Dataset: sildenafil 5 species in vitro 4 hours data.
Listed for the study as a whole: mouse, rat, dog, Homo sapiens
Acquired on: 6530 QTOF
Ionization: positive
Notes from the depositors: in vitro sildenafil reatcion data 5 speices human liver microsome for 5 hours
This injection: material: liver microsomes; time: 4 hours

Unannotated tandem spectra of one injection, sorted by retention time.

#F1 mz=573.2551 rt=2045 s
strong (>30%): 573.2540
medium (5-30%): 343.1367 344.1439 501.2318
weak (<5%): 100.0486 109.0969 115.0767 124.0726 253.1057 271.1156 289.1143 325.1316 345.1414 429.2149 485.1961 486.2111 502.2350 503.2291

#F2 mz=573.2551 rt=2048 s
strong (>30%): 343.1367 573.2529
medium (5-30%): 271.1149 501.2302 502.2385
weak (<5%): 125.0988 147.0857 191.1770 195.0947 253.1057 325.1316 344.1437 345.1437 361.1676 485.2011 503.2344 505.3297 529.2336

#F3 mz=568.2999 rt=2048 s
strong (>30%): 100.0480
medium (5-30%): 101.0488 107.0888 325.1296 568.3000
weak (<5%): 111.0416 115.0691 117.0687 123.0342 127.0797 137.0949 201.1075 244.1220 249.1269 255.1374 263.1682 296.2341 326.1339

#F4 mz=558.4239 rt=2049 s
strong (>30%): 115.0763 117.0926 119.0875 123.0808 123.1133 125.0982 136.1129 143.0804 156.0881 160.0898 161.0918 177.1222 209.1236 266.0981 291.1745 366.2113
medium (5-30%): 184.0689 223.1347

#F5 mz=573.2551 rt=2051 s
strong (>30%): 343.1374 573.2524
medium (5-30%): 271.1146 344.1447 501.2326 502.2356
weak (<5%): 112.9854 115.0769 133.0950 253.1057 282.0880 289.1255 325.1253 345.1343 457.2113 485.2000 503.2417 503.3204

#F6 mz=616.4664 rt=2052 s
strong (>30%): 117.0908
medium (5-30%): 115.0736 118.0926 125.0485 125.0934 149.0993 175.1350 271.1297 287.0680 325.1603 559.3438
weak (<5%): 171.1035 201.0929 227.1316 253.1156 326.1236 461.3456 561.3393

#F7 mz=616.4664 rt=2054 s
strong (>30%): 117.0906
medium (5-30%): 101.0965 115.0754 118.0940 139.0793 175.1356 195.1140 259.0443 325.1283
weak (<5%): 113.0630 121.0928 133.0847 153.0528 183.1022 294.1679 315.1615 379.1757 412.2307

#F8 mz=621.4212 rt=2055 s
strong (>30%): 621.4214
weak (<5%): 105.0681 125.0572 133.0864 153.0562 325.1302 447.2919

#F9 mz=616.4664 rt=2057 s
strong (>30%): 115.0754 117.0916
medium (5-30%): 101.0593 101.0975 113.0602 118.0970 123.0414 133.0870 149.0558 175.1319 181.0813 199.0867 213.1250 227.1355 244.1316 265.1542 548.3443
weak (<5%): 177.1415

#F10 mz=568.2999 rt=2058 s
strong (>30%): 100.0478
medium (5-30%): 101.0483 105.0675 113.0606 133.1005 223.1393 325.1297 326.1228
weak (<5%): 103.0743 115.0816 121.0571 125.0969 187.1137 190.1049 239.1378 246.1509 338.1869 509.3100

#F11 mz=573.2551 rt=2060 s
strong (>30%): 343.1360 573.2536
medium (5-30%): 271.1164 501.2312
weak (<5%): 100.0468 109.0258 109.1013 113.0601 125.0578 133.0920 161.1284 169.0975 253.1206 291.1048 325.1279 344.1374 395.1961 502.2366

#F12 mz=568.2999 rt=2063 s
strong (>30%): 100.0481
medium (5-30%): 101.0530 105.0694 107.0810 109.1013 121.0638 133.0851 137.0780 145.1022 147.0804 165.1276 207.1172 234.1247 253.1065 272.1114 277.1994 325.1265 442.3438
